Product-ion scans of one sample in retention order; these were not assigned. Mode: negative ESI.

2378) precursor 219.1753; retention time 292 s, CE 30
x: 219.1753, I: 100
x: 217.0030, I: 19
x: 178.9852, I: 5
x: 175.9959, I: 10
x: 174.9924, I: 35
x: 132.9819, I: 2
x: 61.9883, I: 4
x: 61.0181, I: 3
x: 60.0172, I: 11
x: 59.0138, I: 95

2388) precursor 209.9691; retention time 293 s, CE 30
x: 172.9578, I: 8
x: 167.0205, I: 6
x: 154.9471, I: 5
x: 127.0013, I: 3
x: 126.9874, I: 2
x: 124.9913, I: 100
x: 96.9601, I: 14
x: 61.9883, I: 11
x: 59.0137, I: 3

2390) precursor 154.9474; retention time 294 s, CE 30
x: 154.9473, I: 41
x: 113.0608, I: 2
x: 94.9805, I: 2
x: 60.0172, I: 2
x: 59.0138, I: 100

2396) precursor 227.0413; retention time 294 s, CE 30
x: 167.0201, I: 4
x: 60.0171, I: 3
x: 59.0138, I: 100

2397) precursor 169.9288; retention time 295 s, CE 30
x: 169.9291, I: 2
x: 167.9317, I: 3
x: 127.1123, I: 3
x: 125.0972, I: 10
x: 84.9512, I: 75
x: 82.9542, I: 76
x: 61.9883, I: 100

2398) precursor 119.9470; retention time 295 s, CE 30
x: 119.9468, I: 3
x: 93.0345, I: 6
x: 61.9883, I: 100
x: 59.0138, I: 17

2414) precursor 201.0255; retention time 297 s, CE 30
x: 201.0253, I: 18
x: 199.1703, I: 3
x: 174.9921, I: 4
x: 159.0147, I: 4
x: 157.0356, I: 7
x: 60.0172, I: 2
x: 59.0138, I: 100

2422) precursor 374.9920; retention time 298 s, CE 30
x: 374.9919, I: 4
x: 314.8734, I: 9
x: 292.8919, I: 4
x: 274.8809, I: 7
x: 226.9872, I: 3
x: 218.0062, I: 7
x: 217.0028, I: 100
x: 174.9923, I: 17
x: 61.9883, I: 15
x: 59.0138, I: 36

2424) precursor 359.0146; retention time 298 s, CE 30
x: 304.9648, I: 6
x: 232.9246, I: 7
x: 218.0067, I: 7
x: 217.0029, I: 100
x: 202.9872, I: 15
x: 201.0252, I: 21
x: 194.9399, I: 6
x: 174.9923, I: 21
x: 61.9883, I: 18
x: 59.0138, I: 58

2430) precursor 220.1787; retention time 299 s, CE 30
x: 220.1786, I: 73
x: 178.9852, I: 35
x: 176.9972, I: 6
x: 175.9956, I: 6
x: 174.9924, I: 4
x: 154.9475, I: 4
x: 61.9883, I: 16
x: 61.0180, I: 8
x: 60.0171, I: 9
x: 59.0138, I: 100

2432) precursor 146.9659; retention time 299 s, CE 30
x: 61.9883, I: 100

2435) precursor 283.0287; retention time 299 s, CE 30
x: 281.2485, I: 19
x: 217.0023, I: 6
x: 203.0229, I: 5
x: 202.9872, I: 16
x: 202.0273, I: 19
x: 201.0254, I: 100
x: 200.9454, I: 4
x: 174.9922, I: 6
x: 157.0355, I: 5
x: 59.0138, I: 53

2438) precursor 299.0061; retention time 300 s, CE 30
x: 297.2432, I: 3
x: 297.1529, I: 3
x: 218.0061, I: 7
x: 217.0028, I: 100
x: 174.9923, I: 23
x: 59.0138, I: 49

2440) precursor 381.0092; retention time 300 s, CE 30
x: 297.1529, I: 2
x: 283.2644, I: 6
x: 218.0063, I: 8
x: 217.0029, I: 100
x: 174.9924, I: 11
x: 61.9883, I: 28
x: 59.0138, I: 17

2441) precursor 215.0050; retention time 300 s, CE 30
x: 174.9924, I: 55
x: 154.9474, I: 17
x: 59.0138, I: 100

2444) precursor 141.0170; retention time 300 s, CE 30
x: 60.0171, I: 2
x: 59.0138, I: 100

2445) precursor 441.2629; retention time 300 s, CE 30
x: 370.8690, I: 48
x: 359.0133, I: 14
x: 292.8916, I: 22
x: 217.0029, I: 100
x: 202.9877, I: 25
x: 201.0249, I: 14
x: 174.9924, I: 18
x: 112.9856, I: 13
x: 61.9883, I: 62
x: 59.0137, I: 82

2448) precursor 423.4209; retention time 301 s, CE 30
x: 423.4251, I: 100
x: 370.8692, I: 32
x: 340.2020, I: 8
x: 339.2007, I: 26
x: 288.1321, I: 7
x: 255.2321, I: 12
x: 249.0754, I: 7
x: 201.0254, I: 7
x: 61.9883, I: 67
x: 59.0139, I: 36

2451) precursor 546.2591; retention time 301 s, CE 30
x: 217.0036, I: 2
x: 154.9478, I: 3
x: 141.0170, I: 5
x: 61.9883, I: 100
x: 59.0138, I: 5

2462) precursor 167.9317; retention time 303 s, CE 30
x: 167.9314, I: 3
x: 149.0093, I: 4
x: 125.0971, I: 6
x: 84.9512, I: 13
x: 82.9541, I: 100
x: 76.9700, I: 4
x: 61.9883, I: 72

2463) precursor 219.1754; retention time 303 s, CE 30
x: 219.1753, I: 100
x: 217.0029, I: 20
x: 178.9854, I: 5
x: 175.9957, I: 10
x: 174.9924, I: 35
x: 132.9818, I: 2
x: 61.9883, I: 4
x: 61.0180, I: 2
x: 60.0171, I: 11
x: 59.0138, I: 92

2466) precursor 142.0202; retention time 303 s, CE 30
x: 60.0171, I: 3
x: 59.0138, I: 100

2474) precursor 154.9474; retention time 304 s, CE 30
x: 154.9473, I: 42
x: 60.0171, I: 2
x: 59.0138, I: 100

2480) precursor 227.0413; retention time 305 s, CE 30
x: 167.0202, I: 4
x: 60.0172, I: 2
x: 59.0138, I: 100

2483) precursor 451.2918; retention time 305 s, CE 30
x: 416.0986, I: 5
x: 414.8224, I: 7
x: 405.2858, I: 9
x: 392.8510, I: 23
x: 370.8690, I: 37
x: 314.8731, I: 6
x: 283.2670, I: 4
x: 270.9259, I: 6
x: 61.9883, I: 100
x: 59.0137, I: 16

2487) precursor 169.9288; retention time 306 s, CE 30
x: 153.0920, I: 3
x: 127.1130, I: 2
x: 125.0971, I: 11
x: 84.9512, I: 71
x: 82.9542, I: 69
x: 61.9883, I: 100

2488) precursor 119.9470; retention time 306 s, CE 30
x: 119.9471, I: 2
x: 93.0345, I: 8
x: 61.9883, I: 100
x: 59.0138, I: 16

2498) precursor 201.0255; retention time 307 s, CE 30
x: 201.0255, I: 19
x: 199.1701, I: 4
x: 174.9925, I: 6
x: 159.0146, I: 5
x: 157.0356, I: 7
x: 125.0971, I: 2
x: 60.0171, I: 2
x: 59.0138, I: 100

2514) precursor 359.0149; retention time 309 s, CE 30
x: 232.9240, I: 12
x: 218.0066, I: 6
x: 217.0029, I: 100
x: 202.9875, I: 16
x: 201.0256, I: 25
x: 194.9418, I: 10
x: 174.9922, I: 18
x: 112.9855, I: 5
x: 61.9883, I: 19
x: 59.0138, I: 53

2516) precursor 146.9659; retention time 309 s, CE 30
x: 61.9883, I: 100

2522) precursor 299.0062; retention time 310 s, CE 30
x: 297.2432, I: 3
x: 297.1528, I: 3
x: 218.0063, I: 8
x: 217.0029, I: 100
x: 174.9924, I: 25
x: 59.0138, I: 55

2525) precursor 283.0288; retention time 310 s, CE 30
x: 281.2487, I: 25
x: 217.0028, I: 5
x: 203.0225, I: 5
x: 202.9877, I: 12
x: 202.0273, I: 21
x: 201.0255, I: 100
x: 200.9460, I: 5
x: 174.9919, I: 5
x: 157.0355, I: 4
x: 59.0138, I: 55

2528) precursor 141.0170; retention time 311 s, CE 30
x: 60.0172, I: 2
x: 59.0138, I: 100

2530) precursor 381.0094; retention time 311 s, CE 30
x: 297.1533, I: 3
x: 284.2669, I: 2
x: 283.2647, I: 7
x: 218.0061, I: 9
x: 217.0029, I: 100
x: 174.9924, I: 11
x: 61.9883, I: 28
x: 59.0138, I: 20

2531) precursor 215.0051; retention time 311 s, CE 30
x: 174.9924, I: 53
x: 154.9475, I: 12
x: 91.9187, I: 3
x: 59.0138, I: 100

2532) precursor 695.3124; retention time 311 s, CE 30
x: 695.3126, I: 17
x: 78.9591, I: 3
x: 61.9883, I: 3
x: 60.0172, I: 2
x: 59.0138, I: 100

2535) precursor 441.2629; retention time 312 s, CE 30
x: 370.8690, I: 28
x: 360.9750, I: 16
x: 292.8914, I: 20
x: 217.0030, I: 100
x: 202.9873, I: 37
x: 201.0240, I: 12
x: 174.9926, I: 16
x: 112.9853, I: 16
x: 61.9883, I: 62
x: 59.0138, I: 74

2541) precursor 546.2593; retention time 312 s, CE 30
x: 217.0037, I: 2
x: 154.9478, I: 3
x: 141.0172, I: 3
x: 61.9883, I: 100
x: 59.0139, I: 5

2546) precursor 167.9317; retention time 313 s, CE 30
x: 167.9315, I: 3
x: 166.0506, I: 2
x: 150.9891, I: 2
x: 149.0095, I: 6
x: 125.0971, I: 7
x: 84.9512, I: 11
x: 82.9542, I: 100
x: 76.9700, I: 5
x: 61.9883, I: 75

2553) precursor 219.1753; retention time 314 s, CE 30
x: 219.1752, I: 100
x: 217.0028, I: 17
x: 178.9855, I: 5
x: 176.9974, I: 2
x: 175.9958, I: 11
x: 174.9924, I: 35
x: 61.9882, I: 5
x: 61.0180, I: 2
x: 60.0171, I: 12
x: 59.0138, I: 99

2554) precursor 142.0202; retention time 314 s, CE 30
x: 60.0171, I: 3
x: 59.0138, I: 100

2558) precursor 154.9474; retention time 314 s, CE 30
x: 154.9473, I: 40
x: 94.9807, I: 3
x: 60.0172, I: 3
x: 59.0138, I: 100

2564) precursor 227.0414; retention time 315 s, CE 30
x: 167.0199, I: 3
x: 60.0172, I: 2
x: 59.0138, I: 100

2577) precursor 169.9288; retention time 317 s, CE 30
x: 169.9289, I: 3
x: 153.0919, I: 2
x: 127.1126, I: 2
x: 125.0971, I: 9
x: 84.9512, I: 70
x: 82.9541, I: 70
x: 61.9883, I: 100

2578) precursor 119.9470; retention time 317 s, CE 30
x: 119.9470, I: 2
x: 118.0412, I: 2
x: 93.0345, I: 8
x: 61.9883, I: 100
x: 59.0138, I: 19

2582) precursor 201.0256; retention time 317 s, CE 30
x: 201.0254, I: 19
x: 199.1705, I: 3
x: 174.9922, I: 5
x: 159.0149, I: 5
x: 157.0356, I: 8
x: 59.0138, I: 100

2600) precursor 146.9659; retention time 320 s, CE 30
x: 61.9883, I: 100

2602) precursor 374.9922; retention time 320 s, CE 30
x: 374.9923, I: 3
x: 314.8733, I: 7
x: 292.8919, I: 3
x: 291.0901, I: 3
x: 274.8812, I: 6
x: 218.0066, I: 7
x: 217.0029, I: 100
x: 174.9922, I: 16
x: 61.9883, I: 13
x: 59.0138, I: 32

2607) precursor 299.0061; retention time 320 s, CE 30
x: 297.2433, I: 3
x: 297.1530, I: 4
x: 218.0062, I: 8
x: 217.0029, I: 100
x: 174.9924, I: 23
x: 59.0138, I: 52

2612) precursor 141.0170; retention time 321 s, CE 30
x: 60.0172, I: 3
x: 59.0138, I: 100

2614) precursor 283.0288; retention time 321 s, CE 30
x: 281.2484, I: 27
x: 217.0030, I: 5
x: 203.0230, I: 6
x: 202.9875, I: 14
x: 202.0272, I: 20
x: 201.0254, I: 100
x: 200.9449, I: 4
x: 174.9922, I: 4
x: 157.0352, I: 5
x: 59.0138, I: 53

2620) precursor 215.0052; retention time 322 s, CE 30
x: 215.0087, I: 5
x: 213.1486, I: 2
x: 174.9924, I: 56
x: 154.9474, I: 14
x: 132.9815, I: 3
x: 91.9183, I: 2
x: 59.0138, I: 100

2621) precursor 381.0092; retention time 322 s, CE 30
x: 297.1530, I: 3
x: 284.2681, I: 3
x: 283.2643, I: 7
x: 218.0065, I: 8
x: 217.0029, I: 100
x: 174.9924, I: 11
x: 61.9883, I: 30
x: 59.0137, I: 16

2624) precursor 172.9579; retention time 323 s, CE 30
x: 172.9578, I: 14
x: 171.1390, I: 4
x: 155.9467, I: 11
x: 154.9473, I: 100
x: 76.9699, I: 3

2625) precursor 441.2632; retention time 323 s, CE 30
x: 370.8696, I: 20
x: 360.9769, I: 13
x: 359.0145, I: 10
x: 292.8921, I: 16
x: 217.0027, I: 100
x: 202.9872, I: 24
x: 201.0258, I: 12
x: 174.9919, I: 14
x: 61.9883, I: 72
x: 59.0138, I: 62

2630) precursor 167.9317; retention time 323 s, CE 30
x: 167.9317, I: 3
x: 166.0507, I: 3
x: 153.0066, I: 2
x: 150.9887, I: 3
x: 149.0094, I: 4
x: 125.0971, I: 7
x: 84.9512, I: 11
x: 82.9542, I: 100
x: 76.9700, I: 5
x: 61.9883, I: 77

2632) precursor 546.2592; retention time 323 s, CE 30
x: 154.9477, I: 2
x: 141.0166, I: 4
x: 61.9883, I: 100
x: 59.0139, I: 4

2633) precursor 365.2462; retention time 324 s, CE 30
x: 294.8890, I: 18
x: 292.8915, I: 100
x: 283.2646, I: 27
x: 274.8810, I: 67
x: 217.0034, I: 24
x: 202.9876, I: 25
x: 201.0253, I: 36
x: 112.9857, I: 22
x: 61.9884, I: 20
x: 59.0137, I: 26

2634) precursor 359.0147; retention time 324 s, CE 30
x: 304.9641, I: 7
x: 232.9246, I: 7
x: 218.0064, I: 7
x: 217.0029, I: 100
x: 202.9875, I: 11
x: 201.0254, I: 25
x: 174.9923, I: 18
x: 112.9855, I: 6
x: 61.9883, I: 19
x: 59.0138, I: 52

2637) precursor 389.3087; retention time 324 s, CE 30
x: 60.0172, I: 2
x: 59.0138, I: 100

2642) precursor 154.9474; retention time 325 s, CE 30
x: 154.9473, I: 42
x: 94.9807, I: 2
x: 60.0171, I: 2
x: 59.0138, I: 100

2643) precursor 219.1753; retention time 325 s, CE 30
x: 219.1752, I: 92
x: 217.0029, I: 22
x: 178.9853, I: 6
x: 176.9970, I: 2
x: 175.9956, I: 11
x: 174.9923, I: 39
x: 61.9883, I: 5
x: 61.0180, I: 3
x: 60.0171, I: 12
x: 59.0138, I: 100

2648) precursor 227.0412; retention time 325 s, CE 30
x: 167.0200, I: 5
x: 60.0171, I: 3
x: 59.0138, I: 100

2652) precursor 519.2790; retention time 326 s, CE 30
x: 154.9470, I: 4
x: 112.9856, I: 100
x: 68.9957, I: 35
x: 61.9883, I: 7
x: 59.0139, I: 4

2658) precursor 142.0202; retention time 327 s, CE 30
x: 60.0172, I: 3
x: 59.0138, I: 100

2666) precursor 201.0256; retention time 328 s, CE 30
x: 201.0255, I: 17
x: 199.1702, I: 4
x: 174.9926, I: 4
x: 160.9768, I: 2
x: 159.0147, I: 4
x: 157.0357, I: 7
x: 60.0173, I: 2
x: 59.0138, I: 100

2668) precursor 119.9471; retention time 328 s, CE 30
x: 119.9470, I: 2
x: 118.0412, I: 2
x: 93.0346, I: 9
x: 61.9883, I: 100
x: 59.0138, I: 22

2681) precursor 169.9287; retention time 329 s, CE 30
x: 169.9286, I: 3
x: 167.9317, I: 2
x: 153.0920, I: 4
x: 127.1127, I: 4
x: 125.0972, I: 16
x: 111.0814, I: 4
x: 89.0244, I: 3
x: 84.9512, I: 73
x: 82.9541, I: 76
x: 61.9883, I: 100

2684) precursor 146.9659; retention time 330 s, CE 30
x: 61.9883, I: 100

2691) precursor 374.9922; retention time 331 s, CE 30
x: 374.9910, I: 3
x: 314.8739, I: 6
x: 292.8918, I: 4
x: 274.8811, I: 6
x: 226.9856, I: 4
x: 218.0065, I: 8
x: 217.0029, I: 100
x: 174.9924, I: 21
x: 61.9883, I: 12
x: 59.0138, I: 33

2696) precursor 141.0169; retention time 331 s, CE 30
x: 60.0171, I: 3
x: 59.0138, I: 100

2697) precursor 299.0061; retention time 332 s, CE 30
x: 297.2430, I: 3
x: 297.1531, I: 3
x: 218.0064, I: 8
x: 217.0029, I: 100
x: 174.9924, I: 23
x: 59.0138, I: 49

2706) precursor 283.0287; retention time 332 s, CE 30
x: 281.2482, I: 24
x: 217.0027, I: 6
x: 203.0231, I: 5
x: 202.9876, I: 14
x: 202.0269, I: 21
x: 201.0254, I: 100
x: 200.9455, I: 4
x: 174.9927, I: 5
x: 157.0354, I: 5
x: 59.0138, I: 48

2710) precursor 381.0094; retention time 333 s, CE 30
x: 299.0071, I: 2
x: 297.1523, I: 2
x: 284.2681, I: 3
x: 283.2644, I: 10
x: 274.8799, I: 2
x: 218.0062, I: 9
x: 217.0029, I: 100
x: 174.9923, I: 11
x: 61.9883, I: 33
x: 59.0138, I: 16

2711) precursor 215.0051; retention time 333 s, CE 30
x: 215.0086, I: 3
x: 174.9924, I: 49
x: 154.9474, I: 12
x: 132.9815, I: 2
x: 59.0138, I: 100

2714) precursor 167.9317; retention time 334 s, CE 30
x: 167.9316, I: 4
x: 150.9887, I: 2
x: 149.0095, I: 4
x: 125.0971, I: 7
x: 84.9512, I: 11
x: 82.9541, I: 100
x: 76.9700, I: 5
x: 61.9883, I: 74

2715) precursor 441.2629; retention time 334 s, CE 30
x: 370.8683, I: 26
x: 360.9761, I: 12
x: 359.0154, I: 12
x: 292.8914, I: 18
x: 217.0028, I: 100
x: 202.9880, I: 34
x: 174.9929, I: 13
x: 112.9857, I: 11
x: 61.9884, I: 73
x: 59.0138, I: 63

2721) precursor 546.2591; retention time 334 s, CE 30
x: 217.0041, I: 2
x: 154.9474, I: 3
x: 141.0166, I: 4
x: 61.9883, I: 100
x: 59.0138, I: 4

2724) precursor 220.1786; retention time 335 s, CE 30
x: 220.1787, I: 68
x: 218.0062, I: 6
x: 178.9853, I: 28
x: 176.9878, I: 4
x: 175.9959, I: 6
x: 174.9922, I: 5
x: 61.9883, I: 15
x: 61.0180, I: 7
x: 60.0171, I: 8
x: 59.0138, I: 100

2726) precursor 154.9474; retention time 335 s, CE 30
x: 154.9473, I: 43
x: 94.9805, I: 2
x: 60.0172, I: 2
x: 59.0138, I: 100

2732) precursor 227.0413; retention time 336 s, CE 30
x: 167.0203, I: 3
x: 60.0172, I: 3
x: 59.0138, I: 100

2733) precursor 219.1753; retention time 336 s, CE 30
x: 219.1753, I: 100
x: 217.0029, I: 20
x: 178.9853, I: 5
x: 176.9991, I: 2
x: 175.9957, I: 11
x: 174.9923, I: 37
x: 61.9883, I: 4
x: 61.0180, I: 3
x: 60.0172, I: 11
x: 59.0138, I: 100

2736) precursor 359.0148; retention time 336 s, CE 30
x: 304.9643, I: 5
x: 232.9247, I: 11
x: 218.0049, I: 4
x: 217.0029, I: 100
x: 202.9879, I: 15
x: 201.0254, I: 24
x: 174.9924, I: 21
x: 112.9856, I: 6
x: 61.9884, I: 18
x: 59.0138, I: 49

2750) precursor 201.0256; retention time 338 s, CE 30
x: 201.0255, I: 19
x: 199.1702, I: 3
x: 174.9922, I: 5
x: 160.9767, I: 2
x: 159.0148, I: 4
x: 157.0354, I: 8
x: 60.0172, I: 2
x: 59.0138, I: 100

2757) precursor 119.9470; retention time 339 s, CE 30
x: 119.9469, I: 2
x: 118.0411, I: 2
x: 93.0346, I: 9
x: 61.9883, I: 100
x: 59.0138, I: 18

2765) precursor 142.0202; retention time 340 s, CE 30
x: 60.0171, I: 3
x: 59.0138, I: 100

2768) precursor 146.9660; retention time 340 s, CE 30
x: 61.9883, I: 100

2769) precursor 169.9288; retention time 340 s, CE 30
x: 167.9319, I: 2
x: 153.0920, I: 3
x: 127.1129, I: 3
x: 125.0971, I: 9
x: 84.9512, I: 69
x: 82.9542, I: 76
x: 61.9883, I: 100

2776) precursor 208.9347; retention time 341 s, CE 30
x: 207.0122, I: 6
x: 172.9580, I: 6
x: 167.0199, I: 7
x: 154.9475, I: 5
x: 127.0012, I: 4
x: 124.9914, I: 100
x: 96.9601, I: 11
x: 61.9883, I: 10
x: 59.0138, I: 4

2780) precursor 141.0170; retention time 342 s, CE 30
x: 60.0172, I: 3
x: 59.0138, I: 100

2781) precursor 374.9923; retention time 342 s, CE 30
x: 374.9932, I: 4
x: 314.8736, I: 7
x: 292.8915, I: 4
x: 274.8807, I: 6
x: 226.9875, I: 4
x: 218.0060, I: 6
x: 217.0029, I: 100
x: 174.9925, I: 17
x: 61.9883, I: 13
x: 59.0138, I: 31

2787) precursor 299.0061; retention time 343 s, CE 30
x: 297.2430, I: 3
x: 297.1536, I: 3
x: 218.0062, I: 8
x: 217.0029, I: 100
x: 174.9924, I: 23
x: 59.0138, I: 54

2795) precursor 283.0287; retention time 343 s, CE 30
x: 281.2486, I: 24
x: 217.0030, I: 6
x: 203.0235, I: 5
x: 202.9875, I: 14
x: 202.0271, I: 26
x: 201.0255, I: 100
x: 174.9925, I: 5
x: 157.0357, I: 5
x: 59.0138, I: 52

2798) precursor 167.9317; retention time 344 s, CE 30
x: 167.9317, I: 3
x: 150.9883, I: 3
x: 149.0093, I: 4
x: 125.0972, I: 6
x: 84.9512, I: 10
x: 82.9542, I: 100
x: 76.9701, I: 4
x: 61.9883, I: 72

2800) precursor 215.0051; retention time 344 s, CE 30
x: 174.9924, I: 55
x: 154.9473, I: 11
x: 59.0138, I: 100

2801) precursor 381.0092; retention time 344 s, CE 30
x: 297.1536, I: 3
x: 284.2681, I: 4
x: 283.2644, I: 13
x: 218.0061, I: 7
x: 217.0030, I: 100
x: 174.9925, I: 11
x: 61.9883, I: 27
x: 59.0138, I: 18

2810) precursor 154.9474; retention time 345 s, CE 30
x: 154.9473, I: 40
x: 94.9807, I: 2
x: 60.0171, I: 2
x: 59.0138, I: 100

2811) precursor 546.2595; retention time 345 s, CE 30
x: 154.9478, I: 2
x: 141.0169, I: 3
x: 61.9883, I: 100
x: 59.0138, I: 5

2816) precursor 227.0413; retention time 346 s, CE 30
x: 167.0202, I: 4
x: 60.0172, I: 2
x: 59.0138, I: 100

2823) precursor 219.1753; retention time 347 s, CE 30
x: 219.1752, I: 88
x: 217.0028, I: 21
x: 178.9854, I: 5
x: 175.9957, I: 11
x: 174.9923, I: 38
x: 132.9816, I: 3
x: 61.9882, I: 5
x: 61.0180, I: 3
x: 60.0171, I: 12
x: 59.0138, I: 100

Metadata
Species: Homo sapiens
Mass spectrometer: Thermo Q Exactive Orbitrap
Study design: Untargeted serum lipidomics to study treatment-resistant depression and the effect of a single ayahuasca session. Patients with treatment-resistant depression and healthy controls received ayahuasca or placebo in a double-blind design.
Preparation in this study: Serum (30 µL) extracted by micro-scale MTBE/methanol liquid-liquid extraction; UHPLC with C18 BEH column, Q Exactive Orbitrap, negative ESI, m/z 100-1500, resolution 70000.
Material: blood serum
Treatment: ayahuasca
Clinical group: healthy control
Sample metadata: sample source: Blood serum
Project: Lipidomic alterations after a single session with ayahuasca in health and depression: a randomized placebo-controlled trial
